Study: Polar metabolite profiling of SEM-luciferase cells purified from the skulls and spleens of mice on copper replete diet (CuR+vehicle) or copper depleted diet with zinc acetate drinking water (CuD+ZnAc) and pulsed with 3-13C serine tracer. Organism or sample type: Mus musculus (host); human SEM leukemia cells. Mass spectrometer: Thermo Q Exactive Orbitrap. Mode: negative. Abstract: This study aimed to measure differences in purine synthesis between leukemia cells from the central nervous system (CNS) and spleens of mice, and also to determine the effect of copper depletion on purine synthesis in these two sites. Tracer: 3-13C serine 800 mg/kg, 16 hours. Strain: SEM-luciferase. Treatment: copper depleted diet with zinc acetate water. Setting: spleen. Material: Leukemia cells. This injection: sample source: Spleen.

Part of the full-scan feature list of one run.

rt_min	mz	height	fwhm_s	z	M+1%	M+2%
14.34	138.094	3.7e5	20	-	-	-
14.34	195.087	3.1e5	20	-	-	-
14.34	274.951	1.7e5	45	-	-	-
14.34	136.892	1.3e5	55	-	-	-
14.36	183.113	2.0e6	22	-	-	-
14.36	89.025	1.2e6	104	-	-	-
14.36	131.083	7.7e5	22	-	-	-
14.36	205.095	1.7e5	20	-	-	-
14.36	178.060	1.1e5	16	-	-	-
14.40	196.977	3.9e5	14	-	-	-
14.42	156.078	1.0e5	18	-	-	-
14.42	196.904	1.0e5	74	-	-	-
14.42	235.079	9.0e4	22	-	-	-
14.42	182.110	8.5e4	19	-	-	-
14.44	111.009	1.9e6	23	-	-	-
14.44	116.929	1.4e6	75	-	-	-
14.44	134.895	4.5e5	61	-	-	-
14.44	277.057	2.2e5	22	-	-	-
14.44	228.994	1.9e5	89	-	-	-
14.46	189.077	1.1e5	137	-	-	-
14.47	272.985	1.3e5	25	-	-	-
14.49	254.982	9.2e5	16	1	7	-
14.49	117.929	1.9e5	62	-	-	-
14.49	192.912	1.2e5	60	-	-	-
14.51	197.978	2.2e5	61	-	-	-
14.51	259.047	2.0e5	20	-	-	-
14.51	112.937	1.9e5	13	-	-	-
14.51	125.900	1.7e5	28	-	-	-
14.53	193.015	8.4e4	48	-	-	-
14.55	106.996	3.2e6	18	-	-	-
14.55	194.906	1.9e6	151	-	-	-
14.55	325.911	2.1e5	13	-	-	-
14.55	94.983	1.4e5	28	-	-	-
14.55	290.946	9.0e4	51	-	-	-
14.55	285.208	8.8e4	38	-	-	-
14.57	546.977	2.2e5	22	-	-	-
14.57	519.051	1.7e5	16	-	-	-
14.57	155.989	8.8e4	26	-	-	-
14.57	197.959	8.6e4	9	-	-	-
14.61	230.981	1.4e5	31	-	-	-
14.61	273.884	1.1e5	65	-	-	-
14.63	185.987	6.2e5	39	-	-	-
14.63	272.884	4.8e5	60	-	-	-
14.63	154.004	1.2e5	16	-	-	-
14.63	91.030	9.4e4	76	-	-	-
14.67	290.033	9.9e4	60	-	-	-
14.71	229.977	1.7e6	34	-	-	-
14.73	101.025	1.6e6	21	-	-	-
14.73	117.020	1.3e6	72	-	-	-
14.73	226.997	4.5e5	97	-	-	-
14.73	231.973	1.1e5	21	-	-	-
14.77	111.009	1.7e6	5	-	-	-
14.77	187.120	1.0e5	18	-	-	-
14.79	106.996	3.1e6	7	-	-	-
14.79	381.971	2.5e5	26	-	-	-
14.79	357.468	1.3e5	26	-	-	-
14.79	531.977	9.9e4	21	-	-	-
14.83	356.027	9.0e4	16	-	-	-
14.89	125.900	1.9e5	24	-	-	-
14.91	106.996	3.0e6	19	-	-	-
14.91	373.043	2.1e5	13	-	-	-
14.91	175.017	1.3e5	22	-	-	-
14.93	112.988	4.9e5	7	-	-	-
14.95	94.983	1.2e5	15	-	-	-
15.00	111.009	1.7e6	11	-	-	-
15.00	125.900	1.5e5	22	-	-	-
15.02	254.982	1.1e6	16	1	8	4
15.02	157.051	9.6e4	22	-	-	-
15.04	129.031	1.0e6	293	-	-	-
15.10	112.988	5.1e5	16	-	-	-
15.10	155.035	1.0e5	13	-	-	-
15.12	101.025	1.5e6	84	-	-	-
15.12	80.965	1.3e6	6	-	-	-
15.12	246.930	9.4e4	40	-	-	-
15.14	222.041	8.3e4	31	-	-	-
15.16	369.005	1.4e5	18	-	-	-
15.18	111.009	1.6e6	18	-	-	-
15.18	197.978	1.8e5	28	-	-	-
15.18	125.900	1.6e5	39	-	-	-
15.18	313.879	1.6e5	29	-	-	-
15.20	311.881	2.1e5	24	-	-	-
15.20	428.951	1.6e5	26	-	-	-
15.22	390.033	1.2e5	15	-	-	-
15.24	155.000	7.6e5	42	-	-	-
15.24	410.984	4.5e5	21	-	-	-
15.24	94.983	8.9e4	25	-	-	-
15.26	106.996	3.0e6	11	-	-	-
15.26	378.989	9.3e5	19	1	18	-
15.26	216.982	1.6e5	25	-	-	-
15.26	105.976	1.2e5	20	-	-	-
15.28	426.956	1.6e6	22	1	19	-
15.28	183.971	2.5e5	20	-	-	-
15.28	319.970	1.8e5	20	-	-	-
15.28	414.951	1.2e5	14	-	-	-
15.30	129.020	3.4e6	7	-	-	-
15.30	167.976	4.4e5	21	-	-	-
15.30	432.943	3.3e5	20	-	-	-
15.30	510.887	2.0e5	26	1	36	-
15.30	215.986	1.5e5	29	-	-	-
15.30	204.977	1.5e5	14	-	-	-
15.30	167.994	1.4e5	24	-	-	-
15.30	275.980	1.4e5	20	-	-	-
15.30	102.742	1.4e5	22	-	-	-
15.30	211.966	1.3e5	18	-	-	-
15.30	184.979	1.1e5	14	-	-	-
15.30	184.026	1.0e5	34	-	-	-
15.30	141.031	9.7e4	29	-	-	-
15.32	138.020	1.1e6	48	-	-	-
15.32	366.971	7.1e5	25	1	16	13
15.32	322.981	5.7e5	23	1	16	14
15.32	410.735	1.0e5	11	-	-	-
15.32	215.057	8.2e4	11	-	-	-
15.34	89.025	1.1e6	66	-	-	-
15.34	292.983	1.6e5	25	-	-	-
15.34	259.047	8.6e4	9	-	-	-
15.36	155.000	8.9e5	11	-	-	-
15.36	168.984	4.8e5	23	-	-	-
15.36	410.933	4.8e5	22	-	-	-
15.36	410.938	4.0e5	21	-	-	-
15.36	212.974	3.5e5	21	-	-	-
15.38	80.965	1.3e6	44	-	-	-
15.38	454.925	1.4e5	19	-	-	-
15.38	396.972	1.3e5	20	-	-	-
15.38	139.976	8.8e4	68	-	-	-
15.40	153.991	1.2e5	59	-	-	-
15.40	131.072	8.6e4	78	-	-	-
15.49	268.047	9.3e4	36	-	-	-
15.53	444.949	4.7e5	22	1	19	-
15.53	195.906	3.1e5	82	-	-	-
15.53	245.954	2.4e5	25	-	-	-
15.53	197.977	1.7e5	9	-	-	-
15.53	229.000	1.4e5	14	-	-	-
15.55	155.000	6.7e5	82	-	-	-
15.55	175.017	1.1e5	18	-	-	-
15.57	111.009	1.7e6	7	-	-	-
15.57	112.988	4.9e5	20	-	-	-
15.59	106.996	2.8e6	25	-	-	-
15.59	335.009	3.4e5	24	-	-	-
15.61	129.020	3.4e6	116	-	-	-
15.61	116.929	1.0e6	45	-	-	-
15.61	106.041	9.1e4	9	-	-	-
15.63	141.002	1.2e6	18	1	7	-
15.63	382.966	7.5e5	24	1	19	9
15.63	184.992	3.6e5	18	-	-	-
15.63	225.005	2.7e5	38	-	-	-
15.63	231.993	1.5e5	20	-	-	-
15.63	175.033	1.1e5	25	-	-	-
15.67	271.988	3.0e5	16	-	-	-
15.67	241.036	9.2e4	51	-	-	-
15.67	351.003	8.6e4	22	-	-	-
15.69	94.983	9.2e4	11	-	-	-
15.73	112.988	4.1e5	11	-	-	-
15.73	273.884	1.1e5	66	-	-	-
15.75	111.009	1.5e6	8	-	-	-
15.75	197.978	1.6e5	15	-	-	-
15.75	365.010	1.4e5	21	-	-	-
15.77	444.966	1.0e5	24	-	-	-
15.77	341.197	9.0e4	78	-	-	-
15.79	395.950	1.9e5	20	-	-	-
15.79	197.978	1.7e5	34	-	-	-
15.79	390.983	8.5e4	59	-	-	-
15.81	408.005	1.7e5	20	-	-	-
15.87	138.020	1.0e6	56	-	-	-
15.87	125.900	1.8e5	35	-	-	-
15.87	175.033	1.3e5	25	-	-	-
15.87	197.980	1.2e5	12	-	-	-
15.87	225.041	8.4e4	41	-	-	-
15.89	389.477	4.7e5	25	-	-	-
15.89	390.475	1.1e5	21	-	-	-
15.93	210.932	8.7e4	84	-	-	-
15.94	154.051	9.8e4	35	-	-	-
15.96	106.996	2.9e6	19	-	-	-
15.96	132.868	2.3e5	154	-	-	-
15.96	208.935	1.9e5	86	-	-	-
15.98	779.964	2.2e5	27	-	-	-
15.98	328.926	1.9e5	101	-	-	-
16.02	350.862	9.2e4	59	-	-	-
16.04	96.970	1.4e6	34	-	-	-
16.04	112.988	4.3e5	25	-	-	-
16.04	286.913	9.0e4	82	-	-	-
16.06	105.019	1.1e6	54	-	-	-
16.08	389.977	1.8e5	25	-	-	-
16.14	231.975	1.8e5	29	-	-	-
16.14	175.017	1.3e5	35	-	-	-
16.18	175.033	1.1e5	67	-	-	-
16.18	114.936	8.3e4	45	-	-	-
16.20	197.978	1.5e5	18	-	-	-
16.24	106.041	4.4e5	5	-	-	-
16.26	261.967	2.7e5	24	-	-	-
16.28	353.976	1.7e5	22	-	-	-
16.32	123.999	1.5e6	11	-	-	-
16.34	125.901	1.8e5	32	-	-	-
16.34	197.978	1.6e5	32	-	-	-
16.34	207.013	1.5e5	112	-	-	-
16.36	106.996	2.9e6	28	-	-	-
16.36	80.965	1.4e6	36	-	-	-
16.36	381.989	4.2e5	16	1	19	-
16.36	175.018	1.2e5	35	-	-	-
16.38	96.970	1.3e6	53	-	-	-
16.38	89.025	1.1e6	7	-	-	-
